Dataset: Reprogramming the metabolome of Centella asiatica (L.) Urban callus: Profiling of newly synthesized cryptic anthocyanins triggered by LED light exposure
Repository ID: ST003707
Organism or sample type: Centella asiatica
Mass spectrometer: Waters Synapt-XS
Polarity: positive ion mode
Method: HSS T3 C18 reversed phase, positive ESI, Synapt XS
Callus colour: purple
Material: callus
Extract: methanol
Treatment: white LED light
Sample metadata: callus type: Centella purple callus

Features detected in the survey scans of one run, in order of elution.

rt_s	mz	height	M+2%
963	599.547	2.6e2	-
963	230.162	2.5e2	-
963	370.362	2.4e2	-
963	158.114	2.0e2	-
963	370.369	2.2e2	-
965	377.251	6.5e2	-
967	570.514	2.2e2	-
967	297.319	3.1e2	-
967	526.479	3.0e2	-
967	570.503	2.0e2	-
967	438.419	3.2e2	-
968	482.451	3.8e2	-
969	438.426	2.2e2	-
973	279.118	2.2e2	-
978	270.300	3.3e2	-
980	282.250	2.3e2	-
1016	279.117	2.0e2	-
1023	279.121	2.1e2	-
1037	279.116	2.4e2	-
1079	229.162	2.8e2	-
1079	218.160	5.1e2	-
1079	301.203	4.9e2	-
1079	124.097	4.7e2	-
1079	354.245	3.6e2	-
1079	365.138	3.5e2	-
1079	287.183	2.2e2	-
1079	471.283	5.5e2	-
1079	189.131	5.0e2	-
1079	731.522	4.6e2	-
1079	733.546	3.6e2	-
1079	704.567	3.4e2	-
1079	185.644	3.1e2	-
1079	354.326	3.0e2	-
1079	213.132	2.6e2	-
1079	388.295	2.0e2	-
1080	217.128	4.3e2	-
1080	704.590	4.0e2	-
1080	167.112	3.1e2	-
1080	306.231	2.4e2	-
1080	599.549	2.8e2	-
